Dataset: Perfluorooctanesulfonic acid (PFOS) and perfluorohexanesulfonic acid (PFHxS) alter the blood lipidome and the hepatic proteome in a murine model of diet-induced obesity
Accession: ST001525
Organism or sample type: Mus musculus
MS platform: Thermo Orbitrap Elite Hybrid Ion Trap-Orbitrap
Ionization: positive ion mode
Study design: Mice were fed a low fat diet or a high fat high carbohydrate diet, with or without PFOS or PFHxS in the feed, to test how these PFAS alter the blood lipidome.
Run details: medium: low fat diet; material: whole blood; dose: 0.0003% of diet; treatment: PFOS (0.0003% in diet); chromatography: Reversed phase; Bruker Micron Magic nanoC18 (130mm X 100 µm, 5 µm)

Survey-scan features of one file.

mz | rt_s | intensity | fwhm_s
434.312 | 2162 | 1.6e3 | 13
375.912 | 2162 | 1.5e3 | 13
376.730 | 2162 | 1.4e3 | 20
376.576 | 2162 | 1.3e3 | 26
375.890 | 2162 | 1.3e3 | 11
407.301 | 2162 | 1.2e3 | 23
378.583 | 2162 | 1.0e3 | 17
375.750 | 2164 | 2.0e3 | 26
376.765 | 2164 | 1.9e3 | 13
375.830 | 2164 | 1.7e3 | 28
376.772 | 2164 | 1.6e3 | 7
375.884 | 2164 | 1.4e3 | 15
375.900 | 2164 | 1.2e3 | 13
431.261 | 2164 | 1.2e3 | 13
398.672 | 2164 | 7.6e2 | 23
464.207 | 2166 | 1.0e3 | 14
350.987 | 2168 | 1.2e4 | 14
383.080 | 2168 | 9.9e3 | 9
638.156 | 2168 | 5.1e3 | 16
684.162 | 2168 | 2.3e3 | 16
419.240 | 2168 | 1.3e3 | 33
536.164 | 2173 | 1.0e4 | 58
467.101 | 2173 | 6.6e3 | 82
370.295 | 2173 | 4.4e3 | 25
496.339 | 2173 | 3.5e3 | 153
541.119 | 2173 | 3.2e3 | 79
475.055 | 2173 | 2.9e3 | 79
383.242 | 2173 | 2.5e3 | 21
627.242 | 2173 | 1.9e3 | 18
453.140 | 2173 | 1.6e3 | 93
459.078 | 2173 | 1.5e3 | 48
351.179 | 2173 | 1.4e3 | 55
433.090 | 2173 | 1.2e3 | 38
381.225 | 2173 | 1.2e3 | 33
381.188 | 2173 | 1.0e3 | 21
365.105 | 2173 | 1.0e3 | 45
610.182 | 2178 | 8.5e3 | 82
413.096 | 2178 | 6.0e3 | 27
399.021 | 2178 | 5.7e3 | 18
382.283 | 2178 | 3.9e3 | 139
480.157 | 2178 | 3.2e3 | 27
395.259 | 2178 | 3.0e3 | 64
501.086 | 2178 | 2.7e3 | 82
615.162 | 2178 | 2.1e3 | 53
423.235 | 2178 | 2.1e3 | 23
425.215 | 2178 | 2.1e3 | 82
490.196 | 2178 | 2.1e3 | 29
373.220 | 2178 | 2.0e3 | 18
583.253 | 2178 | 2.0e3 | 18
650.436 | 2178 | 1.9e3 | 81
501.077 | 2178 | 1.7e3 | 102
679.457 | 2178 | 1.6e3 | 18
365.193 | 2178 | 1.6e3 | 80
391.246 | 2178 | 1.5e3 | 96
522.354 | 2178 | 1.4e3 | 150
703.295 | 2178 | 1.4e3 | 16
391.209 | 2178 | 1.3e3 | 45
636.422 | 2178 | 1.2e3 | 130
680.425 | 2178 | 1.2e3 | 41
503.085 | 2178 | 1.2e3 | 107
520.338 | 2178 | 8.6e2 | 25
393.298 | 2182 | 1.1e4 | 52
425.288 | 2182 | 4.1e3 | 78
414.269 | 2182 | 3.1e3 | 70
383.295 | 2182 | 3.0e3 | 108
791.474 | 2182 | 2.7e3 | 50
397.275 | 2182 | 2.5e3 | 85
742.492 | 2182 | 2.3e3 | 55
430.888 | 2182 | 2.1e3 | 47
427.059 | 2182 | 2.1e3 | 100
363.213 | 2182 | 1.9e3 | 80
479.332 | 2182 | 1.8e3 | 90
504.343 | 2182 | 1.8e3 | 108
835.500 | 2182 | 1.8e3 | 45
379.209 | 2182 | 1.4e3 | 38
366.288 | 2182 | 1.2e3 | 93
874.572 | 2182 | 1.1e3 | 40
451.259 | 2182 | 1.1e3 | 45
361.198 | 2182 | 1.0e3 | 29
719.404 | 2182 | 1.0e3 | 29
425.110 | 2182 | 8.9e2 | 43
495.284 | 2182 | 8.3e2 | 22
747.448 | 2187 | 2.9e3 | 60
703.422 | 2187 | 2.9e3 | 52
423.199 | 2187 | 2.8e3 | 18
659.395 | 2187 | 2.4e3 | 52
786.518 | 2187 | 2.4e3 | 60
400.057 | 2187 | 2.2e3 | 79
830.546 | 2187 | 1.8e3 | 60
653.333 | 2187 | 1.7e3 | 52
401.054 | 2187 | 1.5e3 | 29
698.466 | 2187 | 1.5e3 | 53
369.125 | 2187 | 1.4e3 | 66
615.369 | 2187 | 1.2e3 | 43
377.194 | 2187 | 1.1e3 | 20
534.317 | 2191 | 1.8e3 | 44
473.272 | 2191 | 1.7e3 | 52
769.492 | 2191 | 1.1e3 | 52
367.332 | 2195 | 5.6e3 | 13
425.149 | 2195 | 5.6e3 | 13
404.220 | 2195 | 5.0e3 | 13
367.085 | 2195 | 1.4e3 | 55
399.039 | 2195 | 1.0e3 | 36
399.272 | 2200 | 3.3e3 | 57
508.281 | 2200 | 1.8e3 | 52
412.257 | 2202 | 7.8e3 | 14
395.063 | 2202 | 6.6e3 | 82
484.283 | 2202 | 5.4e3 | 35
443.298 | 2202 | 2.5e3 | 57
525.277 | 2202 | 1.8e3 | 39
697.359 | 2202 | 1.5e3 | 50
609.307 | 2202 | 1.4e3 | 50
397.060 | 2202 | 1.4e3 | 60
631.352 | 2202 | 1.2e3 | 38
371.240 | 2202 | 1.2e3 | 36
434.082 | 2202 | 1.1e3 | 50
456.120 | 2202 | 1.0e3 | 26
400.248 | 2206 | 8.9e3 | 14
367.209 | 2206 | 7.6e3 | 11
614.159 | 2206 | 5.3e3 | 64
611.248 | 2206 | 3.5e3 | 44
471.097 | 2206 | 2.9e3 | 176
365.229 | 2206 | 2.7e3 | 30
441.240 | 2206 | 2.4e3 | 48
487.323 | 2206 | 2.4e3 | 48
375.214 | 2206 | 1.4e3 | 83
425.128 | 2206 | 1.4e3 | 39
353.267 | 2206 | 1.4e3 | 126
655.274 | 2206 | 1.4e3 | 157
481.232 | 2206 | 1.3e3 | 39
746.524 | 2206 | 1.3e3 | 22
663.427 | 2206 | 1.3e3 | 43
476.181 | 2206 | 1.3e3 | 22
507.363 | 2209 | 1.7e4 | 122
473.040 | 2209 | 9.5e3 | 56
805.553 | 2209 | 2.4e3 | 181
433.047 | 2209 | 2.3e3 | 200
439.088 | 2209 | 2.0e3 | 87
389.305 | 2209 | 1.9e3 | 39
702.497 | 2209 | 1.6e3 | 30
393.210 | 2209 | 1.5e3 | 45
658.472 | 2209 | 1.3e3 | 31
396.976 | 2209 | 1.3e3 | 47
399.046 | 2209 | 1.2e3 | 41
711.125 | 2209 | 1.1e3 | 33
393.261 | 2209 | 1.1e3 | 43
455.314 | 2209 | 9.5e2 | 28
628.193 | 2211 | 9.1e3 | 196
387.272 | 2211 | 7.5e3 | 12
489.106 | 2211 | 7.3e3 | 205
387.289 | 2211 | 2.3e3 | 24
546.486 | 2211 | 2.2e3 | 117
469.098 | 2211 | 2.1e3 | 88
396.062 | 2211 | 1.5e3 | 83
483.115 | 2211 | 1.0e3 | 96
426.291 | 2211 | 8.7e2 | 24
417.282 | 2214 | 1.0e4 | 12
431.069 | 2214 | 7.7e3 | 169
478.329 | 2214 | 7.2e3 | 88
410.221 | 2214 | 6.2e3 | 12
461.308 | 2214 | 3.3e3 | 12
485.360 | 2214 | 2.9e3 | 165
417.017 | 2214 | 2.8e3 | 184
441.297 | 2214 | 2.8e3 | 100
505.334 | 2214 | 2.1e3 | 12
361.234 | 2214 | 2.0e3 | 88
575.374 | 2214 | 2.0e3 | 43
531.349 | 2214 | 2.0e3 | 39
377.230 | 2214 | 1.8e3 | 92
655.314 | 2214 | 1.6e3 | 172
359.218 | 2214 | 1.5e3 | 98
619.401 | 2214 | 1.5e3 | 58
406.350 | 2214 | 1.4e3 | 171
497.343 | 2214 | 1.2e3 | 68
393.101 | 2214 | 1.1e3 | 57
502.086 | 2214 | 1.1e3 | 39
471.060 | 2218 | 1.0e4 | 187
381.261 | 2218 | 1.0e4 | 24
365.284 | 2218 | 6.4e3 | 171
703.573 | 2218 | 4.8e3 | 155
465.127 | 2218 | 3.2e3 | 173
478.293 | 2218 | 2.5e3 | 28
717.311 | 2218 | 1.9e3 | 46
441.067 | 2218 | 1.8e3 | 169
622.406 | 2218 | 1.6e3 | 170
549.038 | 2218 | 1.5e3 | 82
379.246 | 2218 | 1.4e3 | 75
614.446 | 2218 | 1.3e3 | 24
707.453 | 2218 | 1.3e3 | 48
497.166 | 2218 | 1.1e3 | 58
490.106 | 2222 | 1.8e3 | 169
724.451 | 2222 | 1.3e3 | 25
443.083 | 2222 | 1.2e3 | 25
399.123 | 2226 | 2.0e4 | 20
546.352 | 2226 | 1.4e4 | 134
464.283 | 2226 | 1.2e4 | 32
469.081 | 2226 | 3.3e3 | 179
486.264 | 2226 | 2.2e3 | 35
429.319 | 2226 | 1.8e3 | 165
544.266 | 2226 | 1.6e3 | 26
